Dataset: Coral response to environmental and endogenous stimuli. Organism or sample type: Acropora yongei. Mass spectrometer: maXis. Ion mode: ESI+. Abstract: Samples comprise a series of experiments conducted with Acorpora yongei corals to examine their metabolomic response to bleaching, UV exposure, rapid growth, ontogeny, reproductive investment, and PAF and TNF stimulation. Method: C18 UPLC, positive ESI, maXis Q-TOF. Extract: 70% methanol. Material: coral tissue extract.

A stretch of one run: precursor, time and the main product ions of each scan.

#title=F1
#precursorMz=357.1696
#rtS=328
质荷比,相对强度
276.126,1.00
156.036,0.61
228.059,0.54
275.123,0.45
311.067,0.45
217.035,0.44
315.159,0.44
147.032,0.43
182.034,0.34
221.035,0.31

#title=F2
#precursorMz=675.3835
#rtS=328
质荷比,相对强度
241.193,1.00
673.342,0.84
333.246,0.73
351.252,0.61
259.206,0.58
175.147,0.57
257.187,0.51
239.176,0.44
161.132,0.43
147.116,0.39

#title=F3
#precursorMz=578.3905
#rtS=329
质荷比,相对强度
104.106,1.00
560.357,0.62
561.350,0.29
576.356,0.26
388.239,0.16
562.375,0.16
196.009,0.12
575.305,0.12
379.012,0.12
413.227,0.11

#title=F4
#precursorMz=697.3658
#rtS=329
质荷比,相对强度
695.325,1.00
237.013,0.45
648.589,0.31
625.379,0.30
318.138,0.30
409.177,0.30
387.200,0.29
426.808,0.28
695.798,0.27
315.125,0.26

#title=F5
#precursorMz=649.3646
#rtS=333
质荷比,相对强度
217.194,1.00
235.207,0.70
393.190,0.45
402.898,0.41
380.217,0.39
379.178,0.38
379.259,0.38
217.225,0.36
338.934,0.36
127.079,0.35

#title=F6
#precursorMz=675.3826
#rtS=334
质荷比,相对强度
673.339,1.00
259.204,0.52
161.131,0.27
163.149,0.26
241.193,0.23
495.304,0.20
163.063,0.19
231.173,0.19
137.098,0.18
331.230,0.17

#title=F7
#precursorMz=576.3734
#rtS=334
质荷比,相对强度
104.108,1.00
132.099,0.49
449.666,0.41
367.169,0.39
491.162,0.36
171.112,0.36
199.140,0.36
310.072,0.36
366.205,0.36
517.240,0.35

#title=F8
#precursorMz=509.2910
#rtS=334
质荷比,相对强度
507.251,1.00
305.015,0.89
364.919,0.89
327.110,0.87
243.097,0.86
306.149,0.86
281.030,0.84
209.079,0.83
206.157,0.82
343.154,0.79

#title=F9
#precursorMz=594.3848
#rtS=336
质荷比,相对强度
306.154,1.00
104.106,0.68
132.102,0.52
346.185,0.42
307.157,0.39
293.149,0.38
387.222,0.34
176.092,0.22
250.131,0.21
396.485,0.20

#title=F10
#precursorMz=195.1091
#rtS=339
质荷比,相对强度
121.027,1.00
95.046,0.41
118.987,0.12
131.022,0.11
122.035,0.11
139.036,0.10
149.056,0.10
93.031,0.09
141.069,0.08
156.958,0.08

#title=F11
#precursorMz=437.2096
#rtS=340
质荷比,相对强度
333.236,1.00
205.024,0.74
315.361,0.70
200.034,0.69
163.078,0.65
435.206,0.64
191.037,0.62
321.972,0.60
163.002,0.58
259.102,0.57

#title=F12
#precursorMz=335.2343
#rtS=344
质荷比,相对强度
169.100,1.00
117.070,0.98
141.069,0.81
125.058,0.75
145.101,0.70
130.071,0.68
129.068,0.64
195.033,0.54
97.064,0.46
119.085,0.39

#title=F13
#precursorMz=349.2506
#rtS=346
质荷比,相对强度
215.179,1.00
131.086,0.83
145.099,0.83
105.069,0.61
117.070,0.53
187.149,0.50
119.085,0.46
133.100,0.38
147.115,0.37
229.195,0.36

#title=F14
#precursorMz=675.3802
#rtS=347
质荷比,相对强度
673.352,1.00
628.339,0.88
311.138,0.86
146.173,0.84
279.171,0.83
263.148,0.79
468.327,0.77
351.178,0.75
473.718,0.75
295.118,0.74

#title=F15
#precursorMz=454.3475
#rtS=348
质荷比,相对强度
184.073,1.00
104.106,0.80
124.999,0.25
452.250,0.11
191.018,0.10
315.068,0.09
105.070,0.08
127.032,0.08
197.218,0.08
406.309,0.08

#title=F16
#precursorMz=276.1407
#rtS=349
质荷比,相对强度
131.001,1.00
156.035,0.64
147.031,0.49
149.009,0.46
119.085,0.19
134.113,0.19
124.990,0.18
225.086,0.18
167.085,0.16
91.057,0.15

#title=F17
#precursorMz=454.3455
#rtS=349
质荷比,相对强度
184.071,1.00
104.107,0.99
125.000,0.54
452.241,0.31
105.110,0.27
188.089,0.18
305.164,0.18
336.335,0.17
174.132,0.17
179.078,0.17

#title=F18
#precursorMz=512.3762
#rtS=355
质荷比,相对强度
104.105,1.00
147.117,0.21
237.114,0.17
108.063,0.16
132.101,0.16
242.074,0.15
428.232,0.15
267.150,0.14
107.968,0.14
131.086,0.14

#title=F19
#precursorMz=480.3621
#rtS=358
质荷比,相对强度
104.107,1.00
184.073,0.54
387.208,0.27
125.001,0.26
191.068,0.19
244.007,0.19
124.053,0.18
319.151,0.18
379.218,0.18
173.124,0.18

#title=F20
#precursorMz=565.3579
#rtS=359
质荷比,相对强度
184.074,1.00
311.236,0.38
185.133,0.36
172.124,0.30
91.055,0.29
215.181,0.26
105.070,0.26
135.114,0.26
145.102,0.26
302.145,0.24

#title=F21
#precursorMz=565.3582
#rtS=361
质荷比,相对强度
184.073,1.00
104.106,0.19
131.088,0.11
211.058,0.07
119.086,0.07
161.098,0.06
263.184,0.06
111.022,0.06
185.075,0.06
210.079,0.06

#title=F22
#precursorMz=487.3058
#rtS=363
质荷比,相对强度
139.074,1.00
234.097,0.96
429.260,0.92
397.664,0.88
428.855,0.88
109.063,0.86
259.087,0.84
403.227,0.84
249.113,0.82
158.963,0.79

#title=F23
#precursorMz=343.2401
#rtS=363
质荷比,相对强度
119.084,1.00
131.085,0.93
117.069,0.76
133.100,0.74
147.079,0.56
91.053,0.52
145.101,0.47
189.129,0.47
147.116,0.45
157.100,0.44

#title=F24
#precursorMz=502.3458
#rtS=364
质荷比,相对强度
443.253,1.00
444.257,0.26
104.106,0.21
445.256,0.08
146.986,0.08
169.096,0.07
240.072,0.07
303.200,0.07
365.303,0.07
105.109,0.06

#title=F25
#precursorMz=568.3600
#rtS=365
质荷比,相对强度
184.073,1.00
104.106,0.36
185.079,0.13
258.107,0.12
565.379,0.09
215.146,0.08
566.387,0.06
550.329,0.05
105.068,0.05
316.250,0.04

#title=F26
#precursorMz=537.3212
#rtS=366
质荷比,相对强度
279.157,1.00
281.170,0.96
333.895,0.79
163.076,0.74
399.201,0.73
535.232,0.73
291.183,0.71
175.114,0.70
258.072,0.70
239.068,0.67

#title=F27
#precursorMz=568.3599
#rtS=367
质荷比,相对强度
184.074,1.00
104.108,0.42
107.087,0.19
149.101,0.14
372.989,0.13
215.128,0.13
550.353,0.13
133.104,0.12
185.078,0.12
385.276,0.12

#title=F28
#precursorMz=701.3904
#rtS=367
质荷比,相对强度
394.179,1.00
418.161,0.89
552.131,0.87
416.133,0.85
153.944,0.84
359.171,0.83
360.183,0.83
198.133,0.81
299.155,0.81
145.099,0.80

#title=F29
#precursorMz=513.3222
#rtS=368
质荷比,相对强度
104.105,1.00
199.047,0.91
335.278,0.85
439.216,0.85
147.115,0.80
228.097,0.80
239.080,0.80
159.108,0.79
317.231,0.79
231.068,0.75

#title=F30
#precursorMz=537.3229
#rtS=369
质荷比,相对强度
293.138,1.00
367.169,1.00
128.952,0.91
189.163,0.88
132.015,0.85
209.079,0.85
290.086,0.85
535.285,0.84
349.205,0.82
534.357,0.82
